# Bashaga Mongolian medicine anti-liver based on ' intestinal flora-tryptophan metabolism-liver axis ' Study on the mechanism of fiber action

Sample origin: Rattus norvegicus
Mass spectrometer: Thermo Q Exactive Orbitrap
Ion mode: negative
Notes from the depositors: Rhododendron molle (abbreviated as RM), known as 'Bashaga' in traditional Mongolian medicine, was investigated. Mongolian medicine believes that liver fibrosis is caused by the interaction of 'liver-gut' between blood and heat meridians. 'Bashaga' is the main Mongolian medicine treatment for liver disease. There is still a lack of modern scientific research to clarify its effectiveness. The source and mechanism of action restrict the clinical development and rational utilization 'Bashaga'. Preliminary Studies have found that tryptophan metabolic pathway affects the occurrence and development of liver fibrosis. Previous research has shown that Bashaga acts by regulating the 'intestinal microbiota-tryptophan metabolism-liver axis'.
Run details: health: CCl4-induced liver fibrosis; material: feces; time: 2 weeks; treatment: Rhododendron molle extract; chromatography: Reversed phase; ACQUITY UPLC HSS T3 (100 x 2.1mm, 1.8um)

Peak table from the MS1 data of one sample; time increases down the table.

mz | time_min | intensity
578.228 | 4.56 | 2.8e5
520.337 | 4.56 | 2.0e5
357.228 | 4.56 | 1.8e5
586.360 | 4.56 | 1.7e5
570.119 | 4.56 | 1.5e5
433.222 | 4.56 | 1.5e5
335.186 | 4.56 | 1.1e5
463.270 | 4.56 | 1.1e5
465.305 | 4.56 | 1.0e5
407.157 | 4.56 | 8.9e4
499.271 | 4.56 | 8.0e4
462.322 | 4.60 | 5.9e5
227.128 | 4.60 | 5.6e5
875.622 | 4.60 | 5.6e5
491.242 | 4.60 | 5.5e5
507.333 | 4.60 | 5.5e5
521.259 | 4.60 | 5.4e5
541.283 | 4.60 | 5.2e5
491.301 | 4.60 | 5.1e5
529.283 | 4.60 | 5.0e5
407.252 | 4.60 | 4.9e5
165.018 | 4.60 | 4.7e5
539.245 | 4.60 | 4.6e5
507.205 | 4.60 | 4.3e5
773.518 | 4.60 | 4.1e5
377.200 | 4.60 | 3.9e5
331.122 | 4.60 | 3.7e5
531.299 | 4.60 | 3.6e5
958.472 | 4.60 | 3.2e5
587.326 | 4.60 | 3.1e5
487.343 | 4.60 | 2.9e5
265.147 | 4.60 | 2.7e5
309.173 | 4.60 | 2.4e5
465.287 | 4.60 | 2.3e5
490.289 | 4.60 | 2.3e5
333.138 | 4.60 | 2.1e5
573.309 | 4.60 | 2.1e5
605.225 | 4.60 | 1.4e5
435.287 | 4.60 | 1.2e5
439.179 | 4.60 | 1.2e5
407.501 | 4.60 | 1.1e5
589.341 | 4.60 | 1.1e5
391.213 | 4.60 | 9.6e4
441.195 | 4.60 | 7.8e4
491.120 | 4.63 | 5.1e5
419.211 | 4.63 | 4.8e5
425.292 | 4.63 | 4.7e5
333.090 | 4.63 | 4.7e5
371.244 | 4.63 | 4.5e5
929.519 | 4.63 | 4.1e5
550.301 | 4.63 | 4.0e5
585.310 | 4.63 | 3.8e5
345.137 | 4.63 | 3.6e5
489.286 | 4.63 | 3.3e5
470.276 | 4.63 | 3.1e5
543.299 | 4.63 | 3.0e5
596.192 | 4.63 | 2.9e5
523.364 | 4.63 | 2.9e5
829.546 | 4.63 | 2.9e5
513.289 | 4.63 | 2.8e5
505.354 | 4.63 | 2.8e5
547.293 | 4.63 | 2.6e5
353.198 | 4.63 | 2.4e5
393.111 | 4.63 | 2.4e5
226.801 | 4.63 | 2.4e5
893.577 | 4.63 | 2.3e5
107.340 | 4.63 | 2.2e5
107.342 | 4.63 | 2.1e5
549.344 | 4.63 | 2.0e5
499.237 | 4.63 | 1.7e5
568.121 | 4.63 | 1.2e5
517.300 | 4.63 | 1.0e5
527.359 | 4.63 | 1.0e5
449.219 | 4.63 | 9.6e4
279.614 | 4.67 | 4.4e5
909.608 | 4.67 | 4.0e5
551.304 | 4.67 | 3.3e5
554.229 | 4.67 | 1.8e5
561.204 | 4.67 | 1.7e5
316.636 | 4.67 | 1.6e5
594.214 | 4.67 | 1.5e5
881.615 | 4.70 | 2.6e5
571.219 | 4.70 | 1.2e5
468.260 | 4.70 | 1.1e5
379.249 | 4.74 | 2.6e5
419.280 | 4.74 | 2.1e5
165.055 | 4.74 | 1.8e5
467.211 | 4.74 | 1.7e5
516.306 | 4.74 | 1.6e5
542.316 | 4.74 | 1.5e5
335.223 | 4.74 | 1.5e5
381.174 | 4.74 | 1.3e5
569.369 | 4.74 | 8.3e4
371.207 | 4.74 | 6.9e4
535.273 | 4.77 | 4.3e5
369.091 | 4.77 | 4.2e5
459.275 | 4.77 | 3.1e5
482.288 | 4.77 | 2.6e5
524.275 | 4.77 | 1.9e5
476.337 | 4.77 | 1.6e5
